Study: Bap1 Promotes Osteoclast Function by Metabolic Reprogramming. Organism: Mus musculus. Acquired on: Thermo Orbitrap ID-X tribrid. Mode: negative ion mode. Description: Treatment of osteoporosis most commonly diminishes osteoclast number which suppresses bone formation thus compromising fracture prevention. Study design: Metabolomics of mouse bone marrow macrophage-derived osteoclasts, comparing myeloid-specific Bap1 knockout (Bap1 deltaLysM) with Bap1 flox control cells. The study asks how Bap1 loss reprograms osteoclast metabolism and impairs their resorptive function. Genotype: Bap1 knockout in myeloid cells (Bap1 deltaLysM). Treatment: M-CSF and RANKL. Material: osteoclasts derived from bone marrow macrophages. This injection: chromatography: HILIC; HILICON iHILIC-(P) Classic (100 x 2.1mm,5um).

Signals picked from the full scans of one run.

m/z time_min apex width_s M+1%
273.883 0.56 4.3e3 32 -
140.986 0.56 3.4e3 36 -
280.903 0.56 1.9e3 27 -
338.895 0.56 1.9e3 23 -
134.973 0.56 1.5e3 32 -
238.128 0.56 1.4e3 31 -
227.129 0.56 1.4e3 31 -
128.035 0.60 3.2e4 40 -
172.958 0.60 2.6e4 38 -
195.906 0.60 1.6e4 34 12
335.903 0.60 2.8e3 17 -
155.947 0.60 2.3e3 32 -
439.877 0.60 1.5e3 32 -
302.928 0.60 1.5e3 31 -
235.122 0.60 1.3e3 32 -
260.918 0.60 1.3e3 31 -
91.030 0.63 2.4e4 8 -
135.050 0.63 1.3e3 34 -
99.926 0.66 1.9e4 13 -
585.338 0.66 2.8e3 34 -
396.866 0.66 1.8e3 9 -
196.904 0.66 1.5e3 29 -
358.881 0.66 1.5e3 9 -
117.929 0.69 1.3e4 35 -
585.345 0.69 6.5e3 9 38
335.902 0.69 3.0e3 32 -
94.984 0.69 2.7e3 23 -
380.906 0.69 2.7e3 15 -
379.909 0.69 2.3e3 32 -
274.881 0.69 1.8e3 32 -
278.928 0.69 1.6e3 31 -
112.052 0.72 3.8e4 38 -
76.970 0.72 3.0e4 13 -
170.997 0.72 7.6e3 36 -
280.265 0.72 2.5e3 8 -
119.035 0.72 2.5e3 36 -
350.860 0.72 1.8e3 31 -
93.001 0.75 1.3e4 53 -
146.025 0.75 3.2e3 38 -
112.004 0.75 2.0e3 30 -
102.020 0.79 5.7e3 40 -
463.767 0.82 2.1e4 9 -
745.504 0.84 3.5e4 8 -
868.514 0.84 3.5e4 10 -
280.953 0.84 3.3e4 7 -
141.021 0.84 2.8e4 8 -
404.761 0.84 1.8e4 8 -
255.088 0.84 1.5e4 7 -
116.072 0.84 1.2e4 85 -
91.040 0.84 1.2e4 35 -
234.064 0.87 3.7e4 8 -
243.197 0.87 3.6e4 8 -
636.277 0.87 3.3e4 5 -
416.761 0.87 3.3e4 7 -
255.197 0.87 3.1e4 7 -
249.150 0.87 3.1e4 8 -
337.312 0.87 3.0e4 5 -
250.145 0.87 2.9e4 10 -
370.278 0.87 2.7e4 8 -
92.951 0.87 2.2e4 7 -
88.004 0.87 2.2e4 15 -
98.172 0.87 1.8e4 7 -
74.991 0.87 1.7e4 19 -
82.041 0.87 1.6e4 26 -
213.150 0.90 3.8e4 8 -
197.155 0.90 3.3e4 7 -
119.025 0.90 3.0e4 10 -
88.040 0.90 2.9e4 44 -
309.280 0.90 2.9e4 8 -
132.020 0.90 2.6e4 7 -
295.228 0.90 2.1e4 7 -
311.222 0.90 1.7e4 10 -
277.181 0.90 1.7e4 10 -
871.539 0.90 1.7e4 8 -
273.134 0.90 1.5e4 17 -
271.155 0.90 1.5e4 10 -
285.134 0.90 1.4e4 10 -
531.272 0.90 1.3e4 7 -
114.056 0.90 1.1e4 53 -
123.056 0.90 1.1e4 41 -
155.108 0.93 3.8e4 7 -
299.202 0.93 3.6e4 7 -
199.134 0.93 3.3e4 10 -
157.127 0.93 3.2e4 5 -
241.145 0.93 3.1e4 12 -
215.165 0.93 2.9e4 8 -
227.129 0.93 2.8e4 12 -
303.138 0.93 2.3e4 7 -
203.129 0.93 1.8e4 5 -
148.040 0.93 1.7e4 15 -
315.253 0.93 1.5e4 8 -
115.051 0.93 1.4e4 82 -
241.108 0.93 1.4e4 18 -
130.931 0.95 3.7e4 29 -
201.113 0.95 3.3e4 10 -
157.127 0.95 2.8e4 7 -
183.139 0.95 2.8e4 7 -
141.092 0.95 2.6e4 7 -
159.103 0.95 2.4e4 7 -
237.125 0.95 2.0e4 48 -
